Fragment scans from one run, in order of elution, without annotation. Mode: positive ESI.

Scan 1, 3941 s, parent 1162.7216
m/z 1145.0051 Th, 100; 1120.8979 Th, 10; 1000.9653 Th, 19; 972.8893 Th, 10; 916.9930 Th, 11; 839.0291 Th, 10; 793.9662 Th, 12; 676.9342 Th, 17; 658.6999 Th, 28; 602.7966 Th, 12; 584.5706 Th, 20; 578.9581 Th, 10; 576.4820 Th, 27; 575.1451 Th, 16; 570.6812 Th, 10; 560.4950 Th, 26; 559.3668 Th, 12; 557.6473 Th, 13; 552.1327 Th, 19; 550.3854 Th, 10; 549.7109 Th, 11; 533.4341 Th, 12

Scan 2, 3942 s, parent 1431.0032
m/z 1414.1246 Th, 30; 1413.3398 Th, 45; 1395.2280 Th, 74; 1370.8063 Th, 45; 1337.8092 Th, 29; 1288.9612 Th, 35; 1257.3085 Th, 29; 1172.3735 Th, 33; 1064.9435 Th, 44; 966.8060 Th, 60; 933.7345 Th, 32; 881.9664 Th, 28; 871.6569 Th, 82; 857.6653 Th, 100; 844.6832 Th, 33; 843.5989 Th, 49; 838.6786 Th, 51; 730.3102 Th, 41; 728.6470 Th, 33; 458.3940 Th, 41; 445.9045 Th, 24; 386.0883 Th, 44

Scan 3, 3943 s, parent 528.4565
m/z 528.5120 Th, 100; 527.5479 Th, 54

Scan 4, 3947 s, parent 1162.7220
m/z 1147.1576 Th, 45; 1146.2223 Th, 39; 1105.1034 Th, 30; 1077.2632 Th, 20; 1076.1674 Th, 20; 1059.7947 Th, 29; 924.6942 Th, 48; 916.8456 Th, 18; 865.8651 Th, 21; 648.3462 Th, 21; 562.6043 Th, 29; 561.6655 Th, 57; 554.3668 Th, 35; 552.2992 Th, 49; 550.3774 Th, 69; 548.1945 Th, 17; 534.4535 Th, 33; 522.4684 Th, 100; 436.3354 Th, 35; 430.3550 Th, 18; 379.2316 Th, 27; 291.7313 Th, 26

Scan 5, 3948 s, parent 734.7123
m/z 717.7269 Th, 13; 716.7759 Th, 29; 715.8431 Th, 4; 699.6965 Th, 4; 676.7142 Th, 19; 658.7512 Th, 12; 593.7150 Th, 8; 573.6273 Th, 2; 549.5328 Th, 3; 547.5596 Th, 4; 519.5139 Th, 19; 517.5572 Th, 2; 492.5606 Th, 3; 491.4824 Th, 42; 478.7018 Th, 3; 477.5305 Th, 5; 465.4960 Th, 5; 463.4513 Th, 26; 437.4475 Th, 9; 435.4925 Th, 2; 185.0424 Th, 4; 184.0423 Th, 100

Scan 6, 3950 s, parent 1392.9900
m/z 1376.7156 Th, 71; 1374.9497 Th, 57; 1361.6940 Th, 40; 1333.8405 Th, 46; 1245.5093 Th, 23; 1225.8356 Th, 27; 1204.9060 Th, 26; 1178.0045 Th, 100; 1167.1527 Th, 91; 1120.3024 Th, 38; 1043.4669 Th, 22; 1022.4022 Th, 25; 973.6370 Th, 32; 872.0394 Th, 51; 866.6581 Th, 28; 832.7378 Th, 51; 826.5756 Th, 38; 756.5463 Th, 81; 735.4629 Th, 47; 689.4716 Th, 23; 601.8916 Th, 23; 412.3281 Th, 29

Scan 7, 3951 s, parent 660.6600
m/z 643.7261 Th, 2; 642.7389 Th, 100; 641.8204 Th, 17; 640.8452 Th, 3; 630.7877 Th, 15; 629.8076 Th, 3; 322.3582 Th, 1; 321.2829 Th, 2; 294.3282 Th, 6; 293.3066 Th, 14; 292.3188 Th, 11; 283.3043 Th, 2; 282.3423 Th, 1; 266.3028 Th, 8; 265.2913 Th, 19; 264.2856 Th, 15

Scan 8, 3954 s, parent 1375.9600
m/z 1359.1650 Th, 35; 1358.3444 Th, 68; 1330.9142 Th, 53; 1318.4883 Th, 53; 1296.5247 Th, 77; 1278.6810 Th, 44; 1262.0542 Th, 50; 1257.7694 Th, 40; 1243.5846 Th, 31; 1226.9832 Th, 57; 1152.3622 Th, 47; 1117.9170 Th, 97; 1031.7003 Th, 33; 899.0914 Th, 42; 828.7955 Th, 47; 801.8254 Th, 52; 791.5322 Th, 83; 779.7876 Th, 100; 767.2625 Th, 78; 751.7808 Th, 32; 653.6741 Th, 45; 551.7225 Th, 44

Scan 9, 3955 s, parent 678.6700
m/z 661.6418 Th, 20; 660.7450 Th, 100; 658.6772 Th, 1; 646.7406 Th, 1; 643.8999 Th, 1; 642.7627 Th, 2; 622.6413 Th, 1; 620.8592 Th, 4; 619.7521 Th, 1; 618.8209 Th, 1; 604.6023 Th, 1; 422.3806 Th, 1; 396.4706 Th, 1; 366.4084 Th, 1; 184.1599 Th, 2

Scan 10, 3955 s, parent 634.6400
m/z 616.6367 Th, 14; 370.3965 Th, 2; 369.3929 Th, 3; 293.3035 Th, 4; 292.3011 Th, 2; 286.3107 Th, 3; 284.2858 Th, 8; 283.2831 Th, 23; 282.2798 Th, 17; 268.3005 Th, 19; 266.2757 Th, 35; 265.2725 Th, 100; 264.2692 Th, 77; 254.2759 Th, 4; 253.2725 Th, 13; 252.2690 Th, 10; 135.1171 Th, 2; 121.1015 Th, 3; 111.1171 Th, 2; 109.1015 Th, 4; 97.1014 Th, 3; 95.0858 Th, 5

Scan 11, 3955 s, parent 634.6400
m/z 617.5359 Th, 3; 616.7115 Th, 100; 615.9158 Th, 9; 614.7548 Th, 2; 604.7092 Th, 14; 603.7573 Th, 2; 370.4217 Th, 2; 369.4047 Th, 2; 368.4013 Th, 1; 293.2872 Th, 2; 283.2575 Th, 3; 282.2592 Th, 2; 268.2746 Th, 5; 266.2504 Th, 13; 265.2563 Th, 32; 264.2715 Th, 22

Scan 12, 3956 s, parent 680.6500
m/z 662.7136 Th, 50; 662.6295 Th, 93; 632.1860 Th, 35; 569.8925 Th, 32; 448.7781 Th, 29; 434.4014 Th, 33; 380.3193 Th, 32; 316.0243 Th, 31; 312.3255 Th, 56; 300.2910 Th, 76; 282.2793 Th, 100; 264.2680 Th, 62; 260.0223 Th, 29; 184.0734 Th, 66; 135.0978 Th, 31; 117.0705 Th, 37; 109.1008 Th, 46; 95.0861 Th, 49

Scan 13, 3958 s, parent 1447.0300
m/z 1430.0531 Th, 11; 1402.6426 Th, 6; 1364.8307 Th, 8; 1293.1644 Th, 6; 900.6234 Th, 10; 899.7574 Th, 16; 899.1307 Th, 11; 882.7167 Th, 8; 875.6501 Th, 15; 873.7788 Th, 9; 872.6552 Th, 100; 871.6085 Th, 83; 855.5116 Th, 11; 854.5464 Th, 69; 853.6133 Th, 58; 849.6389 Th, 12; 844.4814 Th, 12; 843.5118 Th, 13; 604.7256 Th, 6; 576.7852 Th, 24; 575.6058 Th, 18; 570.5819 Th, 6

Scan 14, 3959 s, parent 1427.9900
m/z 882.8444 Th, 6; 881.6169 Th, 3; 880.5115 Th, 14; 879.5820 Th, 5; 878.7427 Th, 4; 853.6542 Th, 43; 852.5811 Th, 100; 851.5768 Th, 85; 850.5188 Th, 80; 848.6450 Th, 4; 825.7002 Th, 4; 824.6639 Th, 7; 823.6423 Th, 7; 822.7295 Th, 13; 605.6755 Th, 6; 604.7388 Th, 8; 579.4907 Th, 5; 578.5759 Th, 17; 577.5250 Th, 38; 576.5654 Th, 26; 575.5731 Th, 11; 548.6378 Th, 7

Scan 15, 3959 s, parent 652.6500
m/z 635.7060 Th, 23; 634.7023 Th, 100; 632.8612 Th, 1; 617.6937 Th, 4; 616.6987 Th, 4; 606.9049 Th, 1; 589.7474 Th, 2; 370.3337 Th, 7; 369.3900 Th, 5; 368.4405 Th, 2; 356.4063 Th, 2; 352.4288 Th, 1; 344.2910 Th, 1; 311.3555 Th, 2; 300.3438 Th, 2; 297.3497 Th, 1; 286.2880 Th, 2

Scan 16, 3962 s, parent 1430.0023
m/z 1430.0109 Th, 70; 1412.3621 Th, 89; 1411.2964 Th, 84; 1370.0134 Th, 100; 1351.3654 Th, 58; 1339.8495 Th, 60; 1317.0846 Th, 51; 1316.0160 Th, 50; 1276.1525 Th, 54; 1235.4503 Th, 75; 1117.7665 Th, 50; 940.6223 Th, 51; 883.6573 Th, 63; 868.9867 Th, 51; 862.3489 Th, 49; 853.4274 Th, 56; 852.6626 Th, 46; 851.6724 Th, 84; 850.5345 Th, 47; 787.4823 Th, 90; 698.2604 Th, 53; 578.6891 Th, 55

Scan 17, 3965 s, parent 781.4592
m/z 764.2805 Th, 38; 762.9773 Th, 7; 746.8633 Th, 1; 737.7776 Th, 2; 722.6229 Th, 3; 721.4535 Th, 2; 657.8053 Th, 2; 656.7668 Th, 2; 424.5049 Th, 1; 419.4016 Th, 1; 408.0820 Th, 4; 407.4334 Th, 100; 391.4348 Th, 8; 390.3235 Th, 11; 389.4791 Th, 45; 388.2122 Th, 1; 340.0202 Th, 16; 305.2896 Th, 2; 293.3398 Th, 2

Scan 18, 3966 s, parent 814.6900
m/z 796.8630 Th, 28; 756.9211 Th, 1; 673.7198 Th, 11; 629.6334 Th, 13; 476.5281 Th, 2; 475.4797 Th, 2; 447.3860 Th, 1; 425.4915 Th, 6; 393.2535 Th, 1; 392.3565 Th, 12; 391.3539 Th, 20; 390.3561 Th, 18; 184.9150 Th, 11; 184.0473 Th, 100

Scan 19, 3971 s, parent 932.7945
m/z 915.8997 Th, 15; 914.9567 Th, 20; 898.8070 Th, 8; 897.8628 Th, 96; 896.9742 Th, 6; 881.8815 Th, 100; 879.8595 Th, 41; 797.7694 Th, 7; 783.7151 Th, 7; 769.7791 Th, 12; 755.7314 Th, 11; 633.6829 Th, 13; 617.6144 Th, 18; 615.6035 Th, 35; 603.7088 Th, 25; 601.6228 Th, 19; 599.6151 Th, 12; 597.6257 Th, 6; 589.6603 Th, 6; 577.6060 Th, 5; 575.6610 Th, 6; 491.5142 Th, 6

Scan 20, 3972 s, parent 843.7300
m/z 825.8649 Th, 24; 783.9912 Th, 2; 702.7205 Th, 14; 701.8580 Th, 1; 681.8646 Th, 2; 659.4104 Th, 1; 658.6678 Th, 22; 657.6842 Th, 2; 589.5949 Th, 4; 587.6798 Th, 5; 561.5306 Th, 1; 186.0395 Th, 2; 184.9587 Th, 11; 183.9913 Th, 100

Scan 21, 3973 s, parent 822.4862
m/z 805.8374 Th, 14; 804.7402 Th, 19; 764.3821 Th, 9; 763.5792 Th, 100; 759.7521 Th, 7; 698.8821 Th, 8; 681.6509 Th, 10; 642.8278 Th, 14; 605.8016 Th, 9; 579.6691 Th, 5; 577.6232 Th, 6; 565.6694 Th, 6; 563.6123 Th, 10; 551.5723 Th, 12; 549.6633 Th, 24; 548.5164 Th, 15; 547.7432 Th, 8; 537.6055 Th, 8; 535.5323 Th, 19; 523.5282 Th, 8; 521.5819 Th, 14; 184.1335 Th, 14

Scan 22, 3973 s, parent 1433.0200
m/z 1415.3927 Th, 100; 1401.1483 Th, 25; 1374.7272 Th, 43; 1334.2539 Th, 24; 1331.8594 Th, 25; 1294.9824 Th, 24; 1287.0779 Th, 25; 1141.6300 Th, 28; 1123.1002 Th, 30; 1077.0958 Th, 25; 1070.8074 Th, 27; 1025.8414 Th, 49; 1023.7490 Th, 34; 934.9440 Th, 24; 913.7783 Th, 57; 867.6080 Th, 29; 843.5326 Th, 44; 841.6489 Th, 35; 832.4948 Th, 27; 675.7411 Th, 31; 617.7339 Th, 29; 575.7463 Th, 27

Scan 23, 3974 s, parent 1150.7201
m/z 1134.5184 Th, 52; 1133.8033 Th, 82; 1108.0784 Th, 41; 978.7660 Th, 77; 900.6069 Th, 93; 770.5454 Th, 65; 666.4749 Th, 45; 665.4534 Th, 57; 588.4736 Th, 43; 565.4701 Th, 97; 561.4919 Th, 41; 549.4984 Th, 100; 539.3445 Th, 36; 533.4044 Th, 78; 525.3893 Th, 41; 496.5228 Th, 37; 484.4308 Th, 46; 458.3266 Th, 37; 455.3892 Th, 41; 429.3086 Th, 42; 379.3497 Th, 42; 325.1936 Th, 71

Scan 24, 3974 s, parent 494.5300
m/z 477.5738 Th, 30; 476.4081 Th, 82; 452.4880 Th, 5; 439.2514 Th, 100; 436.5065 Th, 6; 434.4973 Th, 6; 328.3834 Th, 5

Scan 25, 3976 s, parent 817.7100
m/z 799.8245 Th, 17; 676.7924 Th, 5; 632.7411 Th, 17; 631.6550 Th, 2; 186.1050 Th, 2; 185.0764 Th, 6; 184.0854 Th, 100

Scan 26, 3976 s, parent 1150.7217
m/z 1134.1150 Th, 17; 1133.2013 Th, 36; 977.7024 Th, 47; 899.7291 Th, 100; 821.6171 Th, 20; 769.5878 Th, 38; 691.6357 Th, 27; 665.5159 Th, 34; 587.2266 Th, 34; 573.4290 Th, 20; 561.5024 Th, 44; 548.3733 Th, 18; 538.3927 Th, 23; 533.4652 Th, 35; 524.3301 Th, 19; 483.3479 Th, 39; 457.4104 Th, 36; 429.4277 Th, 59; 379.3765 Th, 21; 367.4338 Th, 24; 326.0408 Th, 19; 325.1774 Th, 43

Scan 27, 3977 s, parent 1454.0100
m/z 1436.3594 Th, 31; 893.6022 Th, 18; 880.6727 Th, 20; 879.6144 Th, 94; 878.5201 Th, 63; 877.6096 Th, 100; 876.7894 Th, 49; 875.6932 Th, 28; 865.7494 Th, 37; 861.6115 Th, 20; 853.6979 Th, 38; 852.4875 Th, 91; 851.6051 Th, 79; 850.6509 Th, 100; 823.3713 Th, 16; 605.7958 Th, 17; 603.6517 Th, 75; 602.7048 Th, 31; 601.7682 Th, 17; 579.7413 Th, 17; 576.5587 Th, 28; 575.6974 Th, 40

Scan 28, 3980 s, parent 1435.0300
m/z 1418.2856 Th, 51; 1417.1724 Th, 100; 1416.5709 Th, 51; 1398.8837 Th, 58; 1256.7719 Th, 52; 1230.9202 Th, 36; 1211.1757 Th, 40; 1170.8762 Th, 58; 1139.2234 Th, 78; 995.1055 Th, 45; 989.8688 Th, 36; 949.1160 Th, 41; 874.0674 Th, 38; 873.4227 Th, 40; 860.7510 Th, 51; 834.4712 Th, 37; 832.5253 Th, 59; 821.6417 Th, 36; 817.1465 Th, 50; 732.6451 Th, 40; 676.5208 Th, 62; 602.7101 Th, 43

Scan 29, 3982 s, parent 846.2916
m/z 567.3423 Th, 1; 369.1219 Th, 6; 359.0300 Th, 2; 355.0703 Th, 10; 313.1137 Th, 4; 299.0621 Th, 33; 295.1032 Th, 22; 285.0116 Th, 2; 281.0513 Th, 13; 239.0950 Th, 50; 232.0345 Th, 1; 225.0432 Th, 54; 221.0847 Th, 56; 209.0122 Th, 2; 207.0316 Th, 2; 186.0773 Th, 5; 185.0772 Th, 11; 184.0735 Th, 100; 167.0556 Th, 12; 149.0451 Th, 34; 147.0638 Th, 1; 124.9997 Th, 2

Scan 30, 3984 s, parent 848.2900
m/z 357.0665 Th, 7; 355.0705 Th, 10; 301.0593 Th, 17; 300.0626 Th, 18; 299.0621 Th, 47; 297.1019 Th, 8; 296.1043 Th, 9; 295.1038 Th, 22; 281.0515 Th, 22; 241.0918 Th, 19; 240.0955 Th, 20; 239.0952 Th, 73; 227.0394 Th, 25; 226.0435 Th, 18; 225.0434 Th, 96; 223.0814 Th, 19; 222.0858 Th, 20; 221.0846 Th, 100; 184.0737 Th, 40; 167.0556 Th, 25; 151.0421 Th, 8; 149.0451 Th, 66

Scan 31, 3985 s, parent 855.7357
m/z 838.8302 Th, 4; 837.8252 Th, 100; 799.8922 Th, 4; 796.7661 Th, 9; 781.8859 Th, 4; 771.7120 Th, 4; 757.7545 Th, 8; 743.7761 Th, 5; 714.7354 Th, 32; 713.7394 Th, 4; 627.6870 Th, 5; 619.6270 Th, 4; 601.5586 Th, 38; 599.5527 Th, 36; 573.5596 Th, 54; 571.6420 Th, 5; 545.5753 Th, 5; 527.6246 Th, 7; 525.5795 Th, 6; 517.4907 Th, 5; 499.5380 Th, 9; 184.0315 Th, 44

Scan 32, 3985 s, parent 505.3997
m/z 496.9812 Th, 6; 489.1250 Th, 6; 488.3553 Th, 8; 487.5182 Th, 100; 469.5537 Th, 4; 447.3970 Th, 10; 446.3189 Th, 4; 445.2918 Th, 4; 417.2090 Th, 5; 413.3975 Th, 5; 407.4480 Th, 8; 365.4493 Th, 4; 361.3383 Th, 4; 319.3937 Th, 4; 283.1386 Th, 9; 281.2541 Th, 5; 277.3426 Th, 4; 235.2436 Th, 5; 221.2103 Th, 4; 193.1889 Th, 5; 151.1246 Th, 9; 123.1402 Th, 5

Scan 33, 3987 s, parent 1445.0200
m/z 1408.2965 Th, 23; 1391.4755 Th, 25; 1379.6698 Th, 31; 1371.0319 Th, 30; 1352.6664 Th, 24; 1336.5635 Th, 26; 1326.7273 Th, 31; 1304.1539 Th, 100; 1295.7517 Th, 30; 1289.6914 Th, 28; 1228.8618 Th, 51; 899.7592 Th, 29; 871.5042 Th, 58; 853.6921 Th, 36; 839.6560 Th, 24; 824.7391 Th, 24; 820.4042 Th, 20; 789.0161 Th, 23; 575.7119 Th, 38; 549.6514 Th, 35; 541.4813 Th, 20; 525.9186 Th, 21

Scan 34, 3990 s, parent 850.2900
m/z 357.0675 Th, 16; 301.0587 Th, 35; 300.0622 Th, 24; 299.0618 Th, 38; 297.1024 Th, 24; 296.1034 Th, 16; 295.1042 Th, 18; 283.0477 Th, 16; 281.0518 Th, 16; 241.0909 Th, 37; 240.0961 Th, 26; 239.0953 Th, 78; 227.0396 Th, 56; 226.0437 Th, 40; 225.0432 Th, 100; 223.0805 Th, 55; 222.0849 Th, 31; 221.0846 Th, 95; 184.0732 Th, 37; 167.0557 Th, 37; 151.0418 Th, 27; 149.0450 Th, 70

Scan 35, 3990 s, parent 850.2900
m/z 833.2026 Th, 88; 832.0870 Th, 16; 791.7815 Th, 13; 790.7198 Th, 22; 576.6932 Th, 34; 373.2388 Th, 40; 372.1681 Th, 47; 371.1788 Th, 100; 370.1962 Th, 52; 369.1184 Th, 41; 298.1457 Th, 22; 297.1229 Th, 65; 296.1100 Th, 44; 295.1127 Th, 64; 283.0658 Th, 24; 281.1642 Th, 19; 224.1226 Th, 18; 223.1537 Th, 51; 222.0997 Th, 42; 221.1000 Th, 70; 209.1328 Th, 12; 207.0751 Th, 25

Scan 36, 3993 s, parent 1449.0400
m/z 1431.3838 Th, 15; 1430.4200 Th, 13; 1220.3270 Th, 10; 882.4207 Th, 10; 877.5281 Th, 27; 876.5739 Th, 35; 875.5693 Th, 98; 874.6056 Th, 63; 873.7106 Th, 48; 872.9180 Th, 11; 871.7295 Th, 8; 856.5829 Th, 11; 850.6537 Th, 17; 849.5953 Th, 100; 848.5930 Th, 30; 847.5972 Th, 59; 846.6163 Th, 11; 845.5667 Th, 18; 827.4617 Th, 9; 601.7050 Th, 50; 575.7623 Th, 43; 573.5759 Th, 11

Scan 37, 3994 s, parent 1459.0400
m/z 1441.5997 Th, 94; 1398.2985 Th, 31; 1382.3562 Th, 28; 1355.6829 Th, 27; 1220.3783 Th, 28; 1175.8162 Th, 30; 1108.6235 Th, 29; 1012.1123 Th, 26; 911.8436 Th, 39; 897.8573 Th, 43; 885.6547 Th, 100; 883.7695 Th, 67; 882.5646 Th, 57; 881.6294 Th, 25; 867.6371 Th, 28; 865.9368 Th, 27; 853.4869 Th, 34; 847.7344 Th, 22; 843.7986 Th, 38; 803.7032 Th, 29; 594.7350 Th, 36; 467.5612 Th, 27

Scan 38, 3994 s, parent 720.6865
m/z 703.7335 Th, 31; 702.7866 Th, 100; 688.7979 Th, 6; 685.7847 Th, 12; 661.7941 Th, 3; 660.7069 Th, 3; 658.7921 Th, 2; 633.7251 Th, 3; 605.7181 Th, 8; 594.5813 Th, 2; 580.6125 Th, 3; 579.6122 Th, 32; 578.7058 Th, 2; 577.4927 Th, 3; 454.5189 Th, 2; 436.3011 Th, 2; 423.5213 Th, 3; 397.2013 Th, 5; 380.3784 Th, 2; 186.1116 Th, 2; 185.0274 Th, 5; 184.0253 Th, 60

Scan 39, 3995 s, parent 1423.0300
m/z 1405.2925 Th, 8; 1379.5898 Th, 3; 922.6979 Th, 3; 877.7501 Th, 8; 876.6995 Th, 17; 876.0310 Th, 6; 875.1702 Th, 9; 850.5929 Th, 42; 849.5243 Th, 100; 848.6837 Th, 36; 847.5533 Th, 33; 846.3619 Th, 4; 831.5488 Th, 7; 822.6984 Th, 8; 821.6061 Th, 21; 820.9429 Th, 5; 603.6193 Th, 3; 576.6190 Th, 14; 575.5631 Th, 39; 574.5309 Th, 13; 573.5671 Th, 10; 547.5477 Th, 9

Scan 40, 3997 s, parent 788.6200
m/z 770.8231 Th, 6; 769.7181 Th, 2; 647.7960 Th, 12; 603.6965 Th, 25; 532.6049 Th, 1; 524.4929 Th, 2; 393.3217 Th, 2; 392.4142 Th, 2; 365.3516 Th, 1; 184.9296 Th, 5; 184.0253 Th, 100

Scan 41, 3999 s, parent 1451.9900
m/z 1452.0045 Th, 1; 877.4974 Th, 22; 876.4940 Th, 1; 849.4655 Th, 23; 613.2514 Th, 2; 603.5354 Th, 63; 602.5213 Th, 3; 601.5201 Th, 2; 595.2436 Th, 2; 585.2218 Th, 2; 577.5058 Th, 2; 576.5062 Th, 3; 575.5035 Th, 61; 274.9696 Th, 100; 265.2530 Th, 5; 256.9590 Th, 9; 237.2216 Th, 2; 176.9927 Th, 1; 135.1172 Th, 1; 121.1012 Th, 2; 109.1016 Th, 1; 95.0856 Th, 2

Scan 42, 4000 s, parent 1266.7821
m/z 1249.9305 Th, 18; 1248.8829 Th, 100; 1237.1262 Th, 12; 1231.1550 Th, 12; 1207.2576 Th, 16; 1204.5480 Th, 24; 1105.9597 Th, 24; 848.1937 Th, 12; 782.8837 Th, 15; 680.5864 Th, 21; 678.4720 Th, 21; 664.6093 Th, 39; 663.3325 Th, 12; 660.4658 Th, 23; 607.6957 Th, 32; 606.6067 Th, 20; 605.7169 Th, 44; 595.6486 Th, 20; 443.3165 Th, 14; 415.3376 Th, 15; 382.4222 Th, 13; 271.1945 Th, 13

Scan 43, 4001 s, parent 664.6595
m/z 647.6127 Th, 6; 646.7238 Th, 38; 629.5621 Th, 6; 609.3933 Th, 3; 608.4723 Th, 100; 607.4756 Th, 15; 552.3851 Th, 12; 551.4411 Th, 3

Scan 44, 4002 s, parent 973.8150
m/z 956.9469 Th, 9; 956.0581 Th, 100; 955.2695 Th, 17; 938.9344 Th, 6; 937.3339 Th, 2; 916.2096 Th, 2; 915.5411 Th, 4; 913.9973 Th, 8; 913.0796 Th, 2; 911.0614 Th, 5; 897.9023 Th, 10; 871.7653 Th, 3; 870.7482 Th, 2; 856.8131 Th, 5; 855.9242 Th, 2; 842.7009 Th, 15; 815.9282 Th, 3; 706.5575 Th, 2; 690.7021 Th, 2; 615.7169 Th, 4; 606.6180 Th, 3; 604.7377 Th, 3

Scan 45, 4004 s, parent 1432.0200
m/z 1432.0406 Th, 60; 1415.2836 Th, 44; 1414.2014 Th, 100; 1412.8448 Th, 30; 1400.1230 Th, 22; 1396.6516 Th, 29; 1381.8280 Th, 22; 1374.2808 Th, 46; 1373.4174 Th, 28; 1233.3527 Th, 29; 1123.3752 Th, 60; 896.1635 Th, 45; 885.4907 Th, 36; 839.5469 Th, 22; 829.6139 Th, 27; 823.6498 Th, 24; 687.1639 Th, 24; 645.4272 Th, 22; 604.7071 Th, 23; 599.1053 Th, 39; 391.0466 Th, 46; 367.4242 Th, 31

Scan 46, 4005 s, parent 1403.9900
m/z 1390.9884 Th, 26; 1386.2798 Th, 97; 1367.1947 Th, 36; 1323.4255 Th, 43; 1304.0624 Th, 58; 1303.2327 Th, 40; 1295.1166 Th, 24; 1219.0692 Th, 34; 1138.2133 Th, 32; 1137.5919 Th, 26; 1085.0236 Th, 35; 1068.3058 Th, 25; 924.6191 Th, 37; 852.7664 Th, 29; 831.8173 Th, 23; 829.1539 Th, 54; 824.8832 Th, 34; 799.6385 Th, 100; 746.9326 Th, 28; 694.6163 Th, 25; 650.5051 Th, 84; 517.3968 Th, 36

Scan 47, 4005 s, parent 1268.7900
m/z 1266.3480 Th, 14; 1253.1174 Th, 13; 1251.7910 Th, 11; 1251.1156 Th, 100; 1233.0562 Th, 12; 1107.9128 Th, 69; 1107.1128 Th, 24; 1066.9276 Th, 10; 1002.9211 Th, 25; 930.8644 Th, 24; 680.4395 Th, 17; 678.5015 Th, 18; 666.5453 Th, 30; 657.5631 Th, 16; 640.4651 Th, 24; 639.1064 Th, 10; 613.5826 Th, 24; 612.5533 Th, 11; 587.4834 Th, 11; 584.5485 Th, 14; 568.4779 Th, 14; 565.4388 Th, 10

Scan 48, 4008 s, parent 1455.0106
m/z 1438.1888 Th, 21; 992.3540 Th, 11; 881.6437 Th, 30; 880.7070 Th, 100; 879.5369 Th, 81; 878.5787 Th, 58; 877.6619 Th, 20; 868.5214 Th, 9; 853.5804 Th, 55; 852.5741 Th, 74; 851.6096 Th, 88; 850.6050 Th, 52; 849.7235 Th, 14; 832.5906 Th, 7; 606.6459 Th, 19; 605.6836 Th, 28; 604.6622 Th, 23; 603.6647 Th, 12; 579.7462 Th, 9; 578.5997 Th, 18; 577.6206 Th, 26; 576.6472 Th, 35

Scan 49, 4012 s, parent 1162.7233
m/z 1146.3287 Th, 73; 1145.4785 Th, 80; 990.8057 Th, 64; 912.6436 Th, 32; 897.7267 Th, 30; 770.6333 Th, 34; 692.7360 Th, 33; 691.2784 Th, 36; 665.0100 Th, 60; 603.5754 Th, 34; 602.3855 Th, 30; 589.4253 Th, 32; 577.4762 Th, 71; 575.3931 Th, 30; 574.4898 Th, 34; 563.5856 Th, 34; 561.4340 Th, 100; 560.3827 Th, 80; 551.4964 Th, 32; 533.3590 Th, 53; 430.2834 Th, 55; 326.1366 Th, 36

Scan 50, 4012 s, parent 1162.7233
m/z 1145.3452 Th, 79; 1000.9178 Th, 39; 989.6957 Th, 100; 988.9438 Th, 31; 911.6703 Th, 98; 833.8262 Th, 27; 769.6864 Th, 36; 676.7148 Th, 38; 606.6073 Th, 28; 602.4829 Th, 33; 560.4879 Th, 54; 550.3746 Th, 31; 549.4270 Th, 29; 547.3540 Th, 30; 533.5997 Th, 53; 483.1938 Th, 44; 443.3465 Th, 56; 429.3430 Th, 86; 353.1810 Th, 37; 351.2474 Th, 27; 325.2734 Th, 37; 249.2283 Th, 37

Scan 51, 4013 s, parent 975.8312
m/z 959.0370 Th, 30; 958.0663 Th, 100; 957.3486 Th, 34; 941.0034 Th, 14; 940.1927 Th, 6; 922.9407 Th, 7; 917.8937 Th, 6; 916.0911 Th, 6; 913.1776 Th, 5; 899.9817 Th, 16; 898.9791 Th, 10; 882.8948 Th, 10; 844.9392 Th, 22; 693.7278 Th, 7; 692.7255 Th, 6; 632.9177 Th, 7; 606.5828 Th, 17; 605.6656 Th, 17; 604.6538 Th, 33; 603.6768 Th, 24; 548.5838 Th, 6; 531.6146 Th, 6

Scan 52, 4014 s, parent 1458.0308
m/z 1440.2224 Th, 91; 1422.6445 Th, 71; 1414.6835 Th, 48; 1395.8785 Th, 52; 1384.8602 Th, 55; 1360.0916 Th, 56; 1310.1311 Th, 63; 1214.1349 Th, 49; 1203.1388 Th, 42; 1158.0968 Th, 87; 1102.0165 Th, 55; 907.6849 Th, 42; 854.6576 Th, 65; 853.5819 Th, 95; 819.6144 Th, 100; 784.7004 Th, 60; 735.4050 Th, 54; 606.7297 Th, 47; 605.5969 Th, 46; 602.7242 Th, 50; 517.0980 Th, 46; 325.3092 Th, 45

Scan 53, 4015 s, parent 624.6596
m/z 606.6713 Th, 7; 606.6063 Th, 12; 588.6076 Th, 5; 550.5933 Th, 6; 536.5782 Th, 5; 522.5621 Th, 4; 466.4999 Th, 4; 368.3897 Th, 100; 356.3896 Th, 16; 352.3941 Th, 16; 340.3592 Th, 3; 324.3574 Th, 5; 300.3263 Th, 11; 300.2906 Th, 88; 296.3318 Th, 15; 282.2799 Th, 71; 270.2800 Th, 6; 267.2691 Th, 4; 264.2695 Th, 5; 252.2691 Th, 5; 97.1015 Th, 4; 95.0860 Th, 4

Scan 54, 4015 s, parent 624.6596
m/z 607.6180 Th, 1; 606.7322 Th, 17; 550.6838 Th, 1; 369.0009 Th, 5; 368.3944 Th, 100; 356.4206 Th, 4; 352.4158 Th, 3; 340.3803 Th, 3; 324.3647 Th, 1; 300.3263 Th, 18; 296.3306 Th, 2; 282.2920 Th, 4

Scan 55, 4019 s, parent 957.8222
m/z 941.9202 Th, 49; 940.9756 Th, 54; 940.2340 Th, 16; 923.8708 Th, 100; 922.8243 Th, 10; 907.8636 Th, 85; 905.8673 Th, 33; 900.7646 Th, 7; 881.9390 Th, 10; 659.5712 Th, 56; 657.6086 Th, 10; 641.6378 Th, 33; 631.5878 Th, 15; 629.6881 Th, 9; 627.6542 Th, 9; 625.6522 Th, 7; 617.6439 Th, 15; 603.6696 Th, 75; 601.6700 Th, 14; 575.5564 Th, 9; 356.1972 Th, 13; 339.2859 Th, 12

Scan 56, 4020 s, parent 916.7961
m/z 899.9048 Th, 91; 898.9955 Th, 85; 898.2244 Th, 10; 881.8903 Th, 98; 871.9833 Th, 27; 865.8971 Th, 9; 863.9658 Th, 11; 856.8047 Th, 12; 633.6232 Th, 18; 619.6506 Th, 14; 618.6539 Th, 11; 617.6041 Th, 100; 616.5690 Th, 23; 615.5767 Th, 17; 603.7240 Th, 56; 601.6136 Th, 10; 591.5948 Th, 14; 589.5627 Th, 39; 577.6174 Th, 14; 575.6266 Th, 15; 523.4989 Th, 18; 356.1873 Th, 20

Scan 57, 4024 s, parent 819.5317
m/z 802.7491 Th, 14; 802.0864 Th, 18; 801.3477 Th, 8; 783.9376 Th, 1; 760.6917 Th, 2; 721.7100 Th, 2; 678.6256 Th, 1; 634.6885 Th, 16; 633.7335 Th, 2; 563.6860 Th, 3; 562.6204 Th, 2; 553.5561 Th, 1; 537.5330 Th, 2; 464.1910 Th, 5; 463.5203 Th, 100; 446.4601 Th, 1; 445.5169 Th, 54; 322.0658 Th, 11; 209.2157 Th, 2; 185.0130 Th, 2; 184.0256 Th, 22

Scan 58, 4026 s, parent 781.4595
m/z 764.4733 Th, 30; 763.6898 Th, 29; 762.6080 Th, 8; 746.0903 Th, 3; 725.7620 Th, 2; 722.5997 Th, 8; 721.8188 Th, 6; 656.7698 Th, 2; 529.6854 Th, 2; 528.5923 Th, 3; 525.6387 Th, 3; 524.5991 Th, 5; 499.4966 Th, 4; 498.5829 Th, 11; 419.4048 Th, 2; 407.3794 Th, 100; 392.3973 Th, 5; 391.3535 Th, 17; 390.2782 Th, 17; 389.3886 Th, 43; 339.9709 Th, 17; 265.2733 Th, 3

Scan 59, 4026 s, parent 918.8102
m/z 904.7249 Th, 24; 790.9929 Th, 22; 691.4775 Th, 20; 637.4863 Th, 39; 504.7792 Th, 25; 461.9464 Th, 27; 452.2174 Th, 20; 423.7301 Th, 21; 336.1055 Th, 20; 255.9423 Th, 23; 240.8547 Th, 22; 217.8684 Th, 21; 184.0735 Th, 100; 178.9765 Th, 29; 156.1185 Th, 21; 112.9591 Th, 21; 95.0859 Th, 35

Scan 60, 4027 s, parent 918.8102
m/z 902.0024 Th, 22; 900.9352 Th, 54; 900.2419 Th, 7; 883.7924 Th, 100; 860.9092 Th, 8; 855.7777 Th, 75; 801.6912 Th, 6; 787.7346 Th, 31; 786.2776 Th, 6; 663.6699 Th, 8; 639.6272 Th, 8; 637.6160 Th, 16; 619.7274 Th, 14; 618.6370 Th, 17; 617.5546 Th, 13; 605.6469 Th, 9; 604.6917 Th, 8; 603.7285 Th, 22; 601.5613 Th, 16; 577.6987 Th, 15; 573.7467 Th, 8; 345.3618 Th, 7

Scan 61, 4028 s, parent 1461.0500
m/z 1444.4110 Th, 33; 1443.0978 Th, 38; 1424.8170 Th, 26; 1408.5264 Th, 23; 1400.6471 Th, 38; 1355.7358 Th, 24; 1354.7546 Th, 33; 1205.7803 Th, 30; 1144.9966 Th, 27; 995.6886 Th, 40; 887.6573 Th, 100; 886.6616 Th, 45; 885.7783 Th, 96; 881.3491 Th, 29; 871.7451 Th, 33; 868.7057 Th, 50; 867.5658 Th, 28; 849.6010 Th, 26; 611.9430 Th, 32; 603.7064 Th, 30; 575.6208 Th, 65; 277.2499 Th, 23

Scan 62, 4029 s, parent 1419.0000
m/z 1401.0594 Th, 100; 1387.4308 Th, 37; 1375.4175 Th, 62; 1374.4470 Th, 69; 1331.4736 Th, 51; 1251.0341 Th, 61; 1216.8461 Th, 67; 1077.1841 Th, 67; 1051.8801 Th, 65; 911.6362 Th, 64; 873.8866 Th, 52; 872.5294 Th, 87; 853.7946 Th, 37; 845.8010 Th, 99; 843.4637 Th, 46; 841.5271 Th, 72; 833.1793 Th, 31; 795.3667 Th, 45; 709.3217 Th, 51; 635.7386 Th, 33; 631.6946 Th, 52; 390.1491 Th, 61

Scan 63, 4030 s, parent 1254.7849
m/z 1237.4771 Th, 34; 1236.7266 Th, 41; 1081.7482 Th, 100; 1003.6736 Th, 77; 925.1287 Th, 33; 795.3171 Th, 30; 769.6982 Th, 51; 768.9615 Th, 33; 691.3708 Th, 38; 665.5477 Th, 78; 652.5924 Th, 30; 637.7348 Th, 38; 613.5886 Th, 34; 587.4722 Th, 44; 561.4265 Th, 34; 533.2672 Th, 66; 509.4382 Th, 25; 483.3226 Th, 50; 429.3724 Th, 74; 379.2563 Th, 29; 353.3076 Th, 42; 325.2216 Th, 73

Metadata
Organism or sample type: Homo sapiens
MS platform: LTQ Orbitrap Velos
Run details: time: 48 h; method: lipidomics, positive mode, LC-MS/MS, LTQ Orbitrap Velos; material: primary human airway epithelial cells; treatment: icMERS-CoV infection; extract: MPLEx chloroform/methanol, lipid phase
Dataset: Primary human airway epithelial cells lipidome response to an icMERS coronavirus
